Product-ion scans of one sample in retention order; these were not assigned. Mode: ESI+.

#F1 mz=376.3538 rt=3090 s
MZ & RA \\
137.0131 & 128 \\
239.1683 & 154 \\
243.1356 & 194 \\
275.2516 & 103 \\
286.1743 & 161 \\
288.3506 & 257 \\
290.1620 & 210 \\
293.3278 & 243 \\
298.2475 & 125 \\
330.2130 & 171 \\
334.2758 & 434 \\
340.3569 & 317 \\
358.3423 & 1000 \\
359.4311 & 731 \\

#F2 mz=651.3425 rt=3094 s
MZ & RA \\
277.2413 & 106 \\
295.2787 & 1000 \\
322.0040 & 513 \\
341.3344 & 56 \\
632.2991 & 32 \\
633.1228 & 44 \\
634.2364 & 904 \\

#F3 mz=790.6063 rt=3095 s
MZ & RA \\
183.9655 & 361 \\
591.6533 & 20 \\
603.5738 & 89 \\
604.6272 & 139 \\
605.5979 & 904 \\
649.5798 & 569 \\
692.5255 & 107 \\
730.5970 & 35 \\
731.6191 & 73 \\
732.5928 & 1000 \\
772.7880 & 53 \\

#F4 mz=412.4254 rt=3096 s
MZ & RA \\
184.1667 & 67 \\
212.2007 & 391 \\
216.1947 & 63 \\
240.2792 & 462 \\
241.2299 & 64 \\
301.0522 & 35 \\
352.3226 & 72 \\
368.4510 & 29 \\
370.4156 & 71 \\
376.3715 & 28 \\
377.4589 & 45 \\
384.4495 & 62 \\
394.4323 & 1000 \\
395.4703 & 402 \\

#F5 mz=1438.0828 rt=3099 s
MZ & RA \\
706.6592 & 918 \\
720.6702 & 128 \\
732.6533 & 1000 \\
746.6866 & 123 \\
889.6981 & 57 \\
915.7117 & 61 \\
1379.1193 & 54 \\

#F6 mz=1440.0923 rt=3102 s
MZ & RA \\
706.6547 & 839 \\
707.6178 & 923 \\
708.5996 & 165 \\
720.6357 & 119 \\
721.6301 & 136 \\
732.6552 & 953 \\
733.6233 & 1000 \\
734.5923 & 195 \\
746.6724 & 118 \\
747.6435 & 154 \\
890.6824 & 56 \\
915.6664 & 45 \\
916.6807 & 69 \\
1380.0542 & 81 \\

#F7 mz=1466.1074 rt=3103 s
MZ & RA \\
732.7551 & 876 \\
733.5576 & 1000 \\
734.4518 & 255 \\
746.6490 & 108 \\
747.6122 & 142 \\
748.6031 & 37 \\
915.6604 & 44 \\
916.6616 & 58 \\
1406.0576 & 37 \\
1407.0406 & 25 \\

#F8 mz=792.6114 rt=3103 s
MZ & RA \\
146.9817 & 211 \\
184.0732 & 1000 \\
185.0767 & 105 \\
186.0776 & 32 \\
587.5032 & 101 \\
609.4847 & 340 \\
651.5256 & 59 \\
733.4769 & 205 \\

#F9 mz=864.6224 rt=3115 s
MZ & RA \\
153.0744 & 47 \\
184.0731 & 134 \\
256.2628 & 267 \\
266.2852 & 240 \\
284.2946 & 466 \\
299.0534 & 56 \\
302.1670 & 57 \\
302.3121 & 50 \\
390.7312 & 52 \\
522.5239 & 1000 \\
539.7268 & 46 \\
623.8367 & 54 \\
705.0145 & 47 \\
796.9624 & 56 \\

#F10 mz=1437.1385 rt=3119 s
MZ & RA \\
703.6185 & 23 \\
704.8250 & 50 \\
705.6411 & 568 \\
719.7437 & 36 \\
732.5875 & 1000 \\
733.6862 & 33 \\
746.5743 & 84 \\
915.6141 & 841 \\
916.6387 & 43 \\

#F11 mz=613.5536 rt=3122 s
MZ & RA \\
157.1107 & 110 \\
171.0114 & 140 \\
185.0835 & 93 \\
203.1024 & 367 \\
269.1779 & 1000 \\
271.2688 & 142 \\
287.2455 & 288 \\
291.3296 & 101 \\
309.2716 & 175 \\
327.2495 & 143 \\
345.3405 & 98 \\
381.3275 & 156 \\
595.4930 & 126 \\
596.4053 & 205 \\

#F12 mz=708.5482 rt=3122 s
MZ & RA \\
124.9997 & 65 \\
184.0733 & 1000 \\
185.0768 & 283 \\
186.0775 & 162 \\

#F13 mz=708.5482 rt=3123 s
MZ & RA \\
184.0350 & 1000 \\
185.0027 & 299 \\
186.0043 & 134 \\
689.6741 & 37 \\

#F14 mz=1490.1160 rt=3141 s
MZ & RA \\
732.6671 & 947 \\
746.6610 & 137 \\
758.6415 & 1000 \\
772.6746 & 161 \\
915.7435 & 42 \\
941.7078 & 62 \\
1431.1349 & 65 \\

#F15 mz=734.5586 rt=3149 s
MZ & RA \\
184.0100 & 1000 \\
184.9980 & 308 \\
185.9763 & 112 \\

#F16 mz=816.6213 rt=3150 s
MZ & RA \\
183.9957 & 217 \\
605.5786 & 47 \\
629.6975 & 142 \\
630.6095 & 134 \\
631.6046 & 1000 \\
633.6578 & 31 \\
675.6952 & 31 \\
718.5656 & 71 \\
757.5085 & 121 \\
758.6480 & 223 \\
798.8763 & 39 \\

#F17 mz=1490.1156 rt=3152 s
MZ & RA \\
732.6331 & 854 \\
733.6451 & 845 \\
734.6584 & 215 \\
746.6628 & 103 \\
747.6727 & 142 \\
758.6720 & 818 \\
759.6586 & 1000 \\
760.6609 & 277 \\
772.6392 & 78 \\
773.7335 & 128 \\
915.7163 & 49 \\
916.6785 & 51 \\
1432.1462 & 80 \\
1433.1724 & 53 \\

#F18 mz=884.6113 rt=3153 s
MZ & RA \\
183.9722 & 417 \\
277.2976 & 250 \\
359.1711 & 247 \\
477.5347 & 385 \\
504.4577 & 337 \\
602.3902 & 227 \\
629.9481 & 195 \\
797.1378 & 228 \\
824.6519 & 1000 \\
826.6924 & 390 \\
848.6012 & 359 \\
849.8781 & 253 \\
855.3230 & 202 \\
866.8637 & 677 \\

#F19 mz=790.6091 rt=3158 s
MZ & RA \\
184.0003 & 613 \\
524.4281 & 68 \\
591.6160 & 280 \\
603.6633 & 45 \\
604.7157 & 61 \\
605.6448 & 554 \\
649.5504 & 158 \\
692.5249 & 104 \\
730.6324 & 39 \\
731.6480 & 27 \\
732.6469 & 1000 \\

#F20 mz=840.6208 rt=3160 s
MZ & RA \\
629.7017 & 45 \\
641.7136 & 28 \\
653.5961 & 86 \\
654.6288 & 150 \\
655.6183 & 1000 \\
699.6884 & 28 \\
781.8351 & 41 \\
782.6150 & 402 \\

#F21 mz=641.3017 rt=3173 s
MZ & RA \\
267.2520 & 774 \\
340.0577 & 351 \\
622.2672 & 49 \\
624.2411 & 1000 \\

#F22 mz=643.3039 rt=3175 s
MZ & RA \\
249.2737 & 29 \\
267.2151 & 454 \\
268.1752 & 142 \\
269.2563 & 160 \\
303.3475 & 24 \\
340.0783 & 95 \\
341.1781 & 100 \\
342.0648 & 161 \\
359.3460 & 75 \\
624.5096 & 52 \\
626.2446 & 1000 \\

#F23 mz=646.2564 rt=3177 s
MZ & RA \\
262.1296 & 236 \\
267.2008 & 194 \\
282.2582 & 189 \\
319.2234 & 154 \\
342.3455 & 378 \\
343.2591 & 588 \\
360.2773 & 308 \\
361.4371 & 310 \\
362.3263 & 170 \\
609.7568 & 158 \\
611.4563 & 173 \\
627.6707 & 507 \\
628.4737 & 1000 \\
629.3285 & 746 \\

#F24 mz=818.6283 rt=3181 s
MZ & RA \\
183.9936 & 529 \\
605.6484 & 320 \\
606.7750 & 238 \\
607.6780 & 922 \\
631.6485 & 111 \\
633.6830 & 881 \\
635.6792 & 208 \\
649.6040 & 172 \\
677.7818 & 106 \\
720.7060 & 221 \\
759.0225 & 182 \\
759.6824 & 1000 \\
760.6227 & 674 \\
800.7872 & 113 \\

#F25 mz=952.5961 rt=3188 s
MZ & RA \\
128.9738 & 62 \\
131.0951 & 101 \\
182.1407 & 66 \\
184.0733 & 1000 \\
185.0754 & 68 \\
227.1685 & 68 \\
276.9105 & 66 \\
277.9756 & 76 \\
378.0164 & 64 \\
515.3945 & 83 \\
519.8437 & 70 \\
526.1743 & 72 \\
530.9581 & 67 \\
722.3436 & 85 \\

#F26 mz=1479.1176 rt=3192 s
MZ & RA \\
720.6578 & 750 \\
721.6876 & 865 \\
722.6291 & 264 \\
734.7457 & 97 \\
735.6503 & 140 \\
736.7399 & 58 \\
758.7000 & 716 \\
759.6854 & 1000 \\
760.6622 & 403 \\
772.7179 & 124 \\
773.6895 & 188 \\
941.8469 & 56 \\
942.8719 & 91 \\
1421.1624 & 62 \\

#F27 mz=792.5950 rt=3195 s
MZ & RA \\
184.0211 & 553 \\
605.6913 & 68 \\
606.6827 & 138 \\
607.6669 & 512 \\
649.7128 & 114 \\
650.6899 & 549 \\
651.6270 & 1000 \\

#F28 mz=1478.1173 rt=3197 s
MZ & RA \\
720.6293 & 909 \\
732.7436 & 20 \\
734.6346 & 107 \\
746.7924 & 23 \\
758.6323 & 1000 \\
772.6702 & 124 \\
903.6656 & 54 \\
941.7092 & 53 \\
1419.1849 & 65 \\

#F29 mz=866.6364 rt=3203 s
MZ & RA \\
654.8398 & 23 \\
655.7274 & 202 \\
667.7220 & 23 \\
681.7046 & 236 \\
739.6404 & 21 \\
784.5710 & 20 \\
806.6553 & 54 \\
807.8447 & 59 \\
808.6882 & 1000 \\
848.8778 & 24 \\

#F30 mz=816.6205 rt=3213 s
MZ & RA \\
124.9995 & 20 \\
146.9818 & 21 \\
184.0731 & 1000 \\
185.0766 & 21 \\
265.2513 & 25 \\
605.5521 & 123 \\
631.5626 & 145 \\
633.5093 & 22 \\
718.4875 & 73 \\
757.5022 & 30 \\

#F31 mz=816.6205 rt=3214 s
MZ & RA \\
184.0302 & 52 \\
605.7003 & 308 \\
629.7806 & 26 \\
630.7395 & 41 \\
631.6874 & 1000 \\
675.7643 & 119 \\
718.5890 & 60 \\
757.6218 & 96 \\
758.7041 & 82 \\
798.8329 & 20 \\

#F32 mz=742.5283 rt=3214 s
MZ & RA \\
95.0852 & 39 \\
119.0853 & 28 \\
124.9996 & 28 \\
146.9817 & 137 \\
184.0732 & 1000 \\
204.1826 & 27 \\
313.2735 & 115 \\
314.2771 & 158 \\
315.2797 & 79 \\
537.4880 & 78 \\
559.4691 & 74 \\
599.5026 & 25 \\
600.5078 & 32 \\
601.5099 & 291 \\

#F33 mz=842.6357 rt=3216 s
MZ & RA \\
183.9575 & 301 \\
631.6597 & 21 \\
643.6559 & 26 \\
655.6097 & 120 \\
656.7142 & 157 \\
657.6093 & 1000 \\
783.5563 & 107 \\
784.7152 & 369 \\
824.6856 & 30 \\

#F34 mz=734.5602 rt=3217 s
MZ & RA \\
183.9904 & 1000 \\
185.0036 & 238 \\
185.9993 & 102 \\
340.0620 & 20 \\

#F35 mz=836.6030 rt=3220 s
MZ & RA \\
183.9565 & 1000 \\
184.9737 & 252 \\
186.0651 & 53 \\
651.6065 & 666 \\
738.6818 & 27 \\
749.5570 & 76 \\
754.7509 & 46 \\

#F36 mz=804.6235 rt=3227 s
MZ & RA \\
102.0547 & 53 \\
124.9997 & 21 \\
146.9817 & 132 \\
184.0733 & 1000 \\
265.2521 & 39 \\
267.2679 & 23 \\
339.2898 & 28 \\
341.3049 & 23 \\
599.5013 & 69 \\
605.5500 & 899 \\
621.4849 & 539 \\
649.5201 & 48 \\
744.5042 & 26 \\
745.4778 & 192 \\

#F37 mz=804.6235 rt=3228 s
MZ & RA \\
183.9663 & 28 \\
605.6024 & 1000 \\
606.2590 & 36 \\
621.5745 & 45 \\
649.5819 & 43 \\
744.6426 & 38 \\
745.5635 & 232 \\
746.6464 & 351 \\

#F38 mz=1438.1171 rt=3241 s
MZ & RA \\
690.5819 & 64 \\
691.6870 & 98 \\
692.6068 & 1000 \\
706.6107 & 102 \\
746.5941 & 812 \\
747.5830 & 87 \\
760.6375 & 150 \\
875.6683 & 31 \\
929.6002 & 108 \\
1379.1526 & 44 \\

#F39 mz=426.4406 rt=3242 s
MZ & RA \\
101.8615 & 66 \\
121.0888 & 62 \\
185.1283 & 112 \\
187.2147 & 56 \\
276.2603 & 55 \\
317.3363 & 62 \\
323.3212 & 68 \\
327.3777 & 55 \\
352.6722 & 92 \\
382.4554 & 54 \\
390.4399 & 110 \\
397.4433 & 74 \\
408.4031 & 1000 \\
409.4279 & 819 \\

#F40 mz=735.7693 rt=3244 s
MZ & RA \\
91.0541 & 39 \\
95.0853 & 40 \\
107.0855 & 36 \\
119.0858 & 43 \\
133.1010 & 44 \\
184.0732 & 434 \\
185.0767 & 68 \\
252.2687 & 47 \\
350.2454 & 98 \\
361.2735 & 188 \\
368.3887 & 1000 \\
369.3918 & 952 \\
376.2620 & 65 \\
387.2891 & 506 \\

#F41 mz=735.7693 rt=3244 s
MZ & RA \\
350.2209 & 195 \\
361.2541 & 56 \\
368.4241 & 1000 \\
369.4014 & 981 \\
376.2369 & 214 \\
387.2903 & 117 \\
718.5880 & 61 \\

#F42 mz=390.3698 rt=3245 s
MZ & RA \\
95.0100 & 72 \\
98.9420 & 90 \\
166.0719 & 68 \\
252.1769 & 77 \\
266.2542 & 71 \\
290.3085 & 91 \\
306.2637 & 130 \\
310.3612 & 109 \\
315.1169 & 136 \\
330.2483 & 209 \\
345.1028 & 107 \\
360.8555 & 238 \\
372.3930 & 1000 \\
373.3067 & 939 \\

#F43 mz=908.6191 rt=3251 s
MZ & RA \\
306.0674 & 94 \\
308.0430 & 121 \\
502.4471 & 122 \\
528.4579 & 169 \\
652.3135 & 139 \\
663.6671 & 108 \\
786.6542 & 148 \\
821.6710 & 160 \\
826.8046 & 95 \\
848.6652 & 1000 \\
849.7568 & 207 \\
890.2070 & 106 \\
891.0364 & 208 \\
891.7439 & 186 \\

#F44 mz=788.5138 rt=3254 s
MZ & RA \\
183.9930 & 633 \\
185.0079 & 189 \\
185.9963 & 132 \\
603.6194 & 617 \\
647.5997 & 1000 \\
665.6180 & 66 \\
690.6072 & 59 \\
728.6598 & 22 \\
729.5815 & 154 \\
745.5657 & 979 \\

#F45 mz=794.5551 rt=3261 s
MZ & RA \\
184.0358 & 1000 \\
185.0036 & 177 \\
186.0174 & 21 \\
611.6159 & 216 \\
651.6787 & 37 \\
652.6707 & 378 \\
653.6675 & 119 \\
735.5977 & 904 \\

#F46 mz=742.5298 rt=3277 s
MZ & RA \\
184.0150 & 245 \\
601.5807 & 1000 \\
681.6661 & 21 \\
682.5639 & 199 \\
683.5433 & 78 \\

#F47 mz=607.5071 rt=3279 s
MZ & RA \\
135.0488 & 30 \\
185.0648 & 31 \\
199.2111 & 27 \\
221.1037 & 36 \\
225.2267 & 33 \\
261.2734 & 25 \\
266.3221 & 40 \\
267.2949 & 36 \\
277.3009 & 38 \\
279.2594 & 1000 \\
309.2611 & 48 \\
495.4417 & 40 \\
551.4353 & 205 \\
589.5187 & 110 \\

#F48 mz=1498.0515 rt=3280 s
MZ & RA \\
705.6101 & 52 \\
716.8253 & 40 \\
730.8701 & 37 \\
731.8337 & 159 \\
732.6295 & 604 \\
766.7038 & 1000 \\
767.6571 & 145 \\
780.6335 & 145 \\
781.6411 & 64 \\
793.7631 & 50 \\
806.8591 & 40 \\
949.6791 & 248 \\
950.6656 & 214 \\
1439.1661 & 69 \\

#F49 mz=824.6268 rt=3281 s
MZ & RA \\
183.9898 & 398 \\
185.0567 & 101 \\
186.0130 & 50 \\
625.6682 & 382 \\
639.6091 & 1000 \\
641.5257 & 69 \\
683.6610 & 65 \\
726.6312 & 41 \\
737.6191 & 40 \\
742.5858 & 216 \\
765.6930 & 124 \\
766.6169 & 427 \\
806.8046 & 44 \\
807.6544 & 66 \\

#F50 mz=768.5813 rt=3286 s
MZ & RA \\
184.0131 & 1000 \\
184.9871 & 191 \\
186.0152 & 37 \\
481.4946 & 20 \\
526.3994 & 37 \\
527.4804 & 66 \\
528.4486 & 23 \\
585.6055 & 32 \\
627.6250 & 35 \\
708.5754 & 35 \\
709.5749 & 152 \\

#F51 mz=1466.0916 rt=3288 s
MZ & RA \\
718.7096 & 383 \\
719.6249 & 605 \\
720.7202 & 339 \\
731.6572 & 380 \\
732.6449 & 1000 \\
734.6204 & 969 \\
735.6225 & 420 \\
746.5535 & 339 \\
747.6116 & 460 \\
748.6931 & 212 \\
760.6202 & 92 \\
917.7273 & 515 \\
918.6678 & 264 \\
1406.9448 & 97 \\

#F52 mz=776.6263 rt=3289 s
MZ & RA \\
184.0013 & 203 \\
185.0071 & 41 \\
385.3220 & 129 \\
386.3908 & 172 \\
387.3293 & 130 \\
390.3372 & 387 \\
391.3318 & 505 \\
392.3136 & 295 \\
577.6138 & 715 \\
591.6253 & 1000 \\
607.6310 & 77 \\
635.6241 & 186 \\
718.7426 & 89 \\
758.6185 & 160 \\

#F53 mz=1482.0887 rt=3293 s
MZ & RA \\
716.7028 & 339 \\
734.6632 & 501 \\
735.7263 & 791 \\
736.7059 & 481 \\
745.6945 & 164 \\
746.7073 & 630 \\
747.6144 & 1000 \\
748.6407 & 308 \\
749.7357 & 99 \\
761.6986 & 163 \\
762.6354 & 131 \\
766.5930 & 343 \\
917.7279 & 81 \\
1423.0798 & 138 \\

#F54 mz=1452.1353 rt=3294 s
MZ & RA \\
716.6881 & 37 \\
717.8438 & 80 \\
718.6442 & 1000 \\
732.6663 & 115 \\
734.6151 & 657 \\
735.6107 & 51 \\
748.6261 & 136 \\
901.6757 & 32 \\
917.6591 & 92 \\
1393.1353 & 50 \\

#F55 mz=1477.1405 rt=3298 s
MZ & RA \\
718.6946 & 1000 \\
732.7302 & 104 \\
734.6880 & 629 \\
735.6865 & 286 \\
736.7012 & 99 \\
742.7041 & 249 \\
743.7244 & 332 \\
744.7050 & 788 \\
748.6759 & 114 \\
758.7725 & 75 \\
760.6800 & 751 \\
774.6974 & 136 \\
943.7513 & 101 \\
1419.2020 & 112 \\

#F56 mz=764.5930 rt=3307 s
MZ & RA \\
124.9996 & 33 \\
184.0733 & 1000 \\
185.0768 & 398 \\
186.0776 & 394 \\
187.0811 & 83 \\

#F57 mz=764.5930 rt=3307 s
MZ & RA \\
184.0129 & 1000 \\
185.0182 & 480 \\
186.0047 & 424 \\
186.9878 & 94 \\
705.6191 & 135 \\

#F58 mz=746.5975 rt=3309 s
MZ & RA \\
184.0025 & 1000 \\
184.9953 & 192 \\
186.0216 & 50 \\
605.6118 & 26 \\
703.5784 & 156 \\

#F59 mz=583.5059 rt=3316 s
MZ & RA \\
135.0191 & 52 \\
201.0968 & 67 \\
203.1176 & 86 \\
261.2462 & 53 \\
267.2308 & 92 \\
269.2431 & 190 \\
271.3244 & 56 \\
277.2926 & 74 \\
279.2839 & 1000 \\
285.2397 & 154 \\
491.5323 & 184 \\
509.6861 & 75 \\
547.5844 & 48 \\
565.6086 & 318 \\

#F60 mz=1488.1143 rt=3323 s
MZ & RA \\
669.8655 & 107 \\
718.5559 & 97 \\
723.5927 & 190 \\
728.0212 & 111 \\
728.7582 & 119 \\
744.7356 & 1000 \\
760.8459 & 52 \\
768.8932 & 118 \\
782.7623 & 479 \\
783.7768 & 206 \\
784.7386 & 120 \\
846.5715 & 125 \\
852.6245 & 56 \\
1445.1862 & 117 \\

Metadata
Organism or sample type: Homo sapiens
MS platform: LTQ Orbitrap Velos
Study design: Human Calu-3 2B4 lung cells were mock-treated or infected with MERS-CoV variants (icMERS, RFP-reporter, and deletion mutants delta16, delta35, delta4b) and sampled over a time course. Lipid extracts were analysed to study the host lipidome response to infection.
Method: lipidomics, positive mode
Treatment: mock infection
Material: Calu-3 2B4 cells
Time: 0 hours
Title: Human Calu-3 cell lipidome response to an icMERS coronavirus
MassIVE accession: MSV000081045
